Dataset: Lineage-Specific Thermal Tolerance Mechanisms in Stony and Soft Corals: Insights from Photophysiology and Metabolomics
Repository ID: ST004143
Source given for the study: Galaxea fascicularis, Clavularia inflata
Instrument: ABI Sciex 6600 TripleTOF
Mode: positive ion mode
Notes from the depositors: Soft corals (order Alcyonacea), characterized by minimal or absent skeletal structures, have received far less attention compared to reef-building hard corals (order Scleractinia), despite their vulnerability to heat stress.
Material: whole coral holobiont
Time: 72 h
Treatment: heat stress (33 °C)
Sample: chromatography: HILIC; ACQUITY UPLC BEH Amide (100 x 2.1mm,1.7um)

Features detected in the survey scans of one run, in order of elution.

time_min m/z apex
0.98 640.440 2.2e6
0.98 618.458 2.0e6
0.98 626.424 2.0e6
0.98 956.556 1.8e6
0.98 561.417 1.7e6
0.98 191.129 1.4e6
0.98 391.284 1.2e6
0.98 279.196 1.1e6
0.98 294.243 9.2e5
0.98 317.248 9.0e5
0.98 346.332 8.7e5
0.98 124.112 8.4e5
0.99 429.372 4.5e6
0.99 428.365 3.1e6
0.99 174.987 2.4e6
0.99 72.081 1.7e6
0.99 337.238 1.6e6
0.99 604.443 1.5e6
0.99 151.087 1.4e6
0.99 149.107 1.3e6
0.99 619.420 1.2e6
0.99 551.373 1.1e6
0.99 621.416 1.1e6
0.99 526.301 9.1e5
1.00 590.427 1.2e7
1.00 100.076 3.7e6
1.00 228.087 3.2e6
1.00 108.045 2.3e6
1.00 406.353 1.6e6
1.00 210.076 1.3e6
1.00 290.069 1.0e6
1.00 648.481 9.4e5
1.00 191.000 9.0e5
1.00 109.029 9.0e5
1.01 353.269 1.2e7
1.01 628.383 1.7e6
1.02 598.395 1.5e6
1.02 341.233 9.2e5
1.02 249.148 8.2e5
1.03 546.400 1.2e7
1.03 79.021 1.5e6
1.03 381.130 1.3e6
1.03 445.335 1.1e6
1.03 275.237 1.1e6
1.03 576.411 9.7e5
1.03 304.235 9.6e5
1.03 412.314 8.9e5
1.04 293.247 1.2e6
1.05 137.071 7.4e6
1.05 568.383 4.3e6
1.05 784.630 1.3e6
1.05 554.493 1.2e6
1.05 139.123 8.6e5
1.06 604.567 4.1e6
1.06 388.241 1.8e6
1.06 84.064 1.4e6
1.06 735.561 1.3e6
1.06 573.508 1.3e6
1.06 548.407 9.0e5
1.08 356.352 1.0e7
1.08 774.549 1.1e6
1.08 224.093 1.1e6
1.08 165.102 1.1e6
1.08 177.102 9.4e5
1.08 532.386 8.9e5
1.08 128.082 8.3e5
1.08 153.102 8.2e5
1.09 317.211 1.1e7
1.09 177.077 9.7e5
1.09 287.237 9.0e5
1.09 192.124 8.7e5
1.09 192.088 8.5e5
1.09 138.077 8.5e5
1.10 351.217 8.3e6
1.10 333.206 6.5e6
1.10 451.234 6.2e6
1.10 767.622 6.0e6
1.10 253.145 4.1e6
1.10 373.199 2.9e6
1.10 433.223 2.3e6
1.10 126.066 1.8e6
1.10 134.081 1.7e6
1.10 178.098 1.5e6
1.10 254.153 1.4e6
1.10 806.613 1.3e6
1.10 400.379 1.3e6
1.10 211.098 1.2e6
1.10 216.099 1.1e6
1.10 213.088 1.0e6
1.10 360.375 9.7e5
1.10 219.138 9.5e5
1.10 203.104 9.5e5
1.10 171.067 8.8e5
1.10 253.120 8.8e5
1.10 318.242 8.5e5
1.10 252.124 8.2e5
1.11 305.211 4.5e6
1.11 586.556 2.7e6
1.11 467.210 2.0e6
1.11 255.053 1.6e6
1.11 884.555 1.5e6
1.11 535.289 1.4e6
1.11 455.316 9.5e5
1.11 449.200 8.6e5
1.11 165.139 8.6e5
1.12 369.148 7.0e6
1.12 187.108 5.8e6
1.12 752.604 3.3e6
1.12 175.087 3.2e6
1.12 125.071 3.0e6
1.12 435.324 2.3e6
1.12 174.077 2.2e6
1.12 402.394 1.9e6
1.12 605.570 1.9e6
1.12 357.204 1.5e6
1.12 276.269 1.4e6
1.12 530.333 1.4e6
1.12 465.347 1.2e6
1.12 590.551 1.2e6
1.12 452.351 1.1e6
1.12 529.320 1.0e6
1.12 434.253 8.8e5
1.12 781.638 8.7e5
1.12 391.130 8.5e5
1.13 766.619 1.1e7
1.13 421.308 4.2e6
1.13 123.055 3.2e6
1.13 403.284 3.1e6
1.13 180.069 2.9e6
1.13 398.326 2.8e6
1.13 359.220 2.7e6
1.13 208.064 2.7e6
1.13 415.258 2.2e6
1.13 170.092 1.7e6
1.13 738.589 1.1e6
1.13 325.237 9.6e5
1.13 332.221 8.7e5
1.13 195.123 8.3e5
1.14 127.073 1.6e6
1.14 311.222 1.5e6
1.14 293.161 1.4e6
1.14 467.230 1.1e6
1.14 311.237 1.1e6
1.14 612.445 9.5e5
1.14 176.082 9.3e5
1.14 626.460 9.3e5
1.15 710.557 9.5e6
1.15 438.334 5.3e6
1.15 548.504 3.2e6
1.15 451.255 1.8e6
1.15 450.335 1.7e6
1.15 445.248 1.7e6
1.15 728.568 1.6e6
1.15 750.549 1.3e6
1.15 510.380 1.1e6
1.15 316.321 1.0e6
1.15 454.353 9.6e5
1.15 255.136 8.6e5
1.15 369.290 8.2e5
1.15 193.108 8.2e5
1.16 155.010 1.2e7
1.16 374.363 5.7e6
1.16 378.166 4.6e6
1.16 813.578 3.6e6
1.16 451.329 2.9e6
1.16 363.253 1.8e6
1.16 448.319 1.7e6
1.16 780.635 1.7e6
1.16 158.081 1.6e6
1.16 601.519 1.5e6
1.16 404.288 9.7e5
1.16 267.211 8.5e5
1.17 410.303 4.7e6
1.17 396.287 3.8e6
1.17 222.079 1.9e6
1.17 289.180 1.5e6
1.17 399.140 1.2e6
1.17 799.562 1.2e6
1.19 96.956 3.6e6
1.19 401.243 2.6e6
1.19 460.327 1.4e6
1.19 416.280 1.1e6
1.19 590.463 1.1e6
1.20 598.429 1.3e7
1.20 593.276 6.4e6
1.20 290.211 6.2e6
1.20 306.134 2.8e6
1.20 530.493 2.0e6
1.20 355.150 1.7e6
1.20 697.544 1.7e6
1.20 977.525 9.3e5
1.20 239.104 9.3e5
1.20 516.478 8.4e5
1.21 576.447 1.2e7
1.21 84.045 1.1e7
1.21 394.259 3.2e6
1.21 534.488 1.5e6
1.21 381.265 9.3e5
1.22 346.331 8.5e6
1.22 614.402 1.6e6
1.22 288.290 1.5e6
1.22 192.124 1.1e6
1.22 239.149 1.0e6
1.22 187.073 9.9e5
1.23 508.327 2.2e6
1.23 756.577 2.0e6
1.24 126.055 1.2e7
1.24 758.592 4.5e6
1.24 164.093 3.9e6
1.24 696.541 3.4e6
1.24 377.269 2.8e6
1.24 242.284 2.5e6
1.24 204.124 1.4e6
1.24 390.358 1.3e6
1.24 786.623 1.2e6
1.24 220.118 9.5e5
1.25 88.514 2.7e6
1.25 151.098 2.4e6
1.25 165.077 1.1e6
1.25 490.317 9.8e5
1.25 230.248 9.2e5
1.25 253.120 8.2e5
1.26 760.607 2.3e6
1.26 126.103 2.2e6
1.26 272.258 2.0e6
1.26 160.062 9.2e5
1.26 109.051 8.6e5
1.27 400.415 8.6e6
1.27 256.263 7.1e6
1.27 277.180 2.7e6
1.27 398.399 1.1e6
1.27 206.091 9.4e5
1.28 172.087 2.2e6
1.28 153.113 1.5e6
1.28 331.284 1.2e6
1.28 97.029 1.0e6
1.28 98.079 9.9e5
1.28 337.274 9.7e5
1.28 185.092 9.4e5
1.29 732.578 5.1e6
1.29 101.071 4.5e6
1.29 562.431 4.0e6
1.29 584.414 4.0e6
1.29 187.079 2.3e6
1.29 764.639 2.3e6
1.29 539.289 2.1e6
1.29 152.118 1.5e6
1.29 564.235 1.3e6
1.29 190.071 1.3e6
1.29 75.055 1.3e6
1.29 515.319 1.2e6
1.29 285.242 1.2e6
1.29 175.123 1.2e6
1.29 263.237 1.1e6
1.29 89.071 1.0e6
1.29 300.290 1.0e6
1.29 190.097 9.8e5
1.29 208.169 9.0e5
1.31 734.593 7.4e6
1.31 313.274 6.4e6
1.31 130.086 3.9e6
1.31 730.562 2.9e6
1.31 139.087 2.2e6
1.31 521.456 1.7e6
1.31 384.383 1.4e6
1.31 127.058 1.2e6
1.31 990.577 1.1e6
1.31 789.478 1.0e6
1.31 373.399 9.5e5
1.31 563.229 8.8e5
1.32 148.087 4.3e6
1.32 88.514 3.9e6
1.32 370.368 2.8e6
1.32 97.068 2.7e6
1.32 123.067 2.4e6
1.32 919.792 2.2e6
1.32 109.028 1.1e6
1.33 782.507 5.8e6
1.33 784.523 4.7e6
1.33 160.087 3.3e6
1.33 286.310 1.4e6
1.33 162.066 1.1e6
1.33 128.082 1.1e6
1.33 738.623 1.0e6
1.33 787.464 1.0e6
1.33 219.174 9.0e5
1.33 157.101 8.7e5
1.34 144.066 8.0e6
1.34 905.775 1.3e6
1.34 112.051 1.2e6
1.34 579.188 1.1e6
1.34 587.375 1.1e6
1.34 331.189 1.0e6
1.34 127.039 9.6e5
1.34 97.179 9.3e5
1.34 240.183 8.3e5
1.35 875.613 7.5e6
1.35 168.065 6.6e6
1.35 706.562 2.1e6
1.35 166.098 1.9e6
1.35 523.472 1.7e6
1.35 166.109 8.5e5
1.36 710.593 3.6e6
1.36 891.759 1.5e6
1.36 704.546 1.1e6
1.37 163.087 1.6e6
1.37 873.563 1.2e6
1.37 187.148 1.1e6
1.37 218.103 1.0e6
1.37 100.087 9.3e5
1.37 536.291 8.5e5
1.37 133.101 8.3e5
1.37 153.077 8.1e5
1.38 96.956 5.4e6
1.38 97.068 3.0e6
1.38 209.048 2.6e6
1.38 586.371 2.5e6
1.38 708.576 1.5e6
1.38 534.400 1.3e6
1.38 193.108 9.7e5
1.39 290.269 6.8e6
1.39 112.087 4.6e6
1.39 138.103 3.8e6
1.39 331.340 3.6e6
1.39 86.060 2.0e6
1.39 228.124 1.4e6
1.39 225.113 1.3e6
1.39 240.124 1.1e6
1.39 127.061 1.0e6
1.39 830.570 9.1e5
1.39 197.082 8.9e5
1.39 106.065 8.8e5
1.41 189.113 2.6e6
1.41 236.164 1.4e6
1.41 888.599 1.2e6
1.41 177.077 1.1e6
1.41 117.070 9.8e5
1.41 569.386 8.8e5
1.42 972.567 7.3e6
1.42 684.578 3.0e6
1.42 954.558 1.4e6
1.42 225.088 9.4e5
1.42 236.113 8.6e5
1.43 974.582 9.2e6
1.43 335.222 6.2e6
1.43 88.625 3.5e6
1.43 316.321 2.7e6
1.43 98.097 1.7e6
1.43 556.382 1.6e6
1.43 146.071 1.6e6
1.43 590.515 1.6e6
1.43 227.129 1.1e6
1.43 591.261 1.0e6
1.44 175.087 8.5e6
1.44 317.211 6.9e6
1.44 170.081 3.6e6
1.44 950.581 3.4e6
1.44 280.263 2.9e6
1.44 88.956 2.8e6
1.44 173.082 2.8e6
1.44 140.093 2.4e6
1.44 164.082 1.5e6
1.44 203.104 1.2e6
1.44 682.562 1.1e6
1.44 707.565 1.0e6
1.45 188.092 1.2e7
1.45 122.071 8.5e6
1.45 125.082 8.2e6
1.45 554.493 8.1e6
1.45 774.549 5.4e6
1.45 108.056 4.9e6
1.45 125.107 2.1e6
1.45 163.123 1.4e6
1.45 191.104 1.4e6
1.45 86.071 1.1e6
1.45 889.603 9.7e5
1.45 101.107 9.4e5
1.45 253.120 8.9e5
1.45 81.618 8.5e5
1.46 752.564 7.3e6
1.46 811.643 2.4e6
1.46 976.589 2.4e6
1.46 257.226 1.8e6
1.46 275.237 1.2e6
1.46 536.482 9.3e5
1.46 634.454 8.7e5
1.47 948.566 6.8e6
1.47 656.547 4.2e6
1.47 910.713 3.5e6
1.47 87.092 2.4e6
1.47 376.321 2.1e6
1.47 136.112 1.7e6
1.47 739.554 1.5e6
1.47 956.570 1.4e6
1.47 113.082 1.3e6
1.47 952.595 1.1e6
1.47 570.488 9.5e5
1.48 109.076 8.7e6
1.48 123.092 6.0e6
1.48 99.067 3.8e6
